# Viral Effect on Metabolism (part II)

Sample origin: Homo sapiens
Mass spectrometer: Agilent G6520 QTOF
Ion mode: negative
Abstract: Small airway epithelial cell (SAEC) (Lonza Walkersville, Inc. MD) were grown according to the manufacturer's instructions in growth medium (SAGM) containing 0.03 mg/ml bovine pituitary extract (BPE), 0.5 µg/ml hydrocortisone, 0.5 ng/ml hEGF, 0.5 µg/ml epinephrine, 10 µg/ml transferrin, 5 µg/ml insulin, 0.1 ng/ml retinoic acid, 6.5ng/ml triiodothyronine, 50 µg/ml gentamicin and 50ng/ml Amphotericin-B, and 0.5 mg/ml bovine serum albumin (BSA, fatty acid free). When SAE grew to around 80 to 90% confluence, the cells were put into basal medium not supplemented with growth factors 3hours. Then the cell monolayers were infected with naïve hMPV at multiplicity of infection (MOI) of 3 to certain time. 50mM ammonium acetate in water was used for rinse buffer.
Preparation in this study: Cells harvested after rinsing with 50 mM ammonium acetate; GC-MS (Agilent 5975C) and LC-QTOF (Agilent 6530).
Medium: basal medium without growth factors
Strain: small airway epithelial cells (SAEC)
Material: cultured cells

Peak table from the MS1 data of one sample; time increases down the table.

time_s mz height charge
361 242.175 1.0e3 -
362 730.465 1.7e3 -
362 174.059 1.7e3 -
363 344.980 1.1e3 -
366 207.200 1.2e3 -
367 311.168 1.4e3 -
367 774.525 1.1e3 -
367 289.068 1.1e3 -
368 194.986 1.0e3 -
369 132.936 1.3e3 -
369 257.049 1.2e3 -
369 706.994 1.0e3 -
371 268.076 1.1e3 -
372 233.002 1.7e3 -
372 305.031 1.1e3 -
372 352.036 1.0e3 -
373 194.938 1.1e3 -
374 530.966 9.8e2 -
375 271.084 2.5e3 -
376 271.012 1.0e3 -
376 258.920 9.8e2 -
379 136.937 2.0e3 -
379 261.057 1.5e3 -
380 285.045 3.1e3 -
381 234.046 1.3e3 -
381 210.917 1.0e3 -
382 248.050 1.8e3 -
382 325.184 1.3e3 1
382 242.179 9.8e2 -
383 156.951 9.8e2 -
384 117.073 1.3e3 -
384 271.015 9.8e2 -
386 116.997 1.0e3 -
387 164.035 3.1e3 -
387 136.936 1.7e3 -
390 265.146 1.2e3 -
390 307.017 1.1e3 -
390 269.246 1.1e3 -
391 327.016 1.1e3 -
392 265.027 1.2e3 -
393 204.912 1.5e3 -
394 257.046 1.2e3 -
395 233.002 1.5e3 -
395 347.013 1.0e3 -
395 117.065 9.8e2 -
396 176.983 1.7e3 -
396 134.973 1.3e3 -
396 344.986 1.0e3 -
397 289.062 2.0e3 -
397 305.034 1.2e3 -
397 98.952 1.2e3 -
397 269.048 1.2e3 -
397 220.064 1.2e3 -
398 232.924 1.3e3 -
398 132.996 9.9e2 -
399 280.985 2.5e3 -
399 218.025 1.0e3 -
401 594.962 1.5e3 -
401 341.026 1.2e3 -
402 138.942 2.0e3 -
402 365.264 1.3e3 1
404 202.050 3.2e3 -
404 263.043 1.6e3 -
404 188.939 1.5e3 -
405 269.246 1.3e3 -
405 242.177 1.2e3 -
406 268.077 1.7e3 -
406 271.011 1.1e3 -
406 291.100 1.0e3 -
407 253.073 2.3e3 -
407 503.161 2.2e3 -
407 289.066 1.5e3 -
407 265.030 1.5e3 -
407 158.082 1.2e3 -
408 116.962 2.6e3 -
408 344.984 1.4e3 -
408 263.048 1.4e3 -
410 325.022 2.3e3 -
410 192.070 1.1e3 -
410 263.102 1.0e3 -
411 173.958 1.0e3 -
411 210.917 1.0e3 -
411 234.046 1.0e3 -
412 237.088 9.8e2 -
413 255.027 1.7e3 -
413 194.985 1.1e3 -
414 117.066 1.1e3 -
415 289.062 1.4e3 -
415 276.049 1.2e3 -
415 345.093 1.1e3 -
416 257.046 1.2e3 -
416 433.293 1.2e3 -
417 307.015 1.1e3 -
417 183.008 1.1e3 -
418 122.968 2.3e3 -
418 844.946 1.8e3 -
419 305.030 1.0e3 -
421 280.983 2.7e3 -
421 253.020 1.9e3 -
421 181.069 1.9e3 -
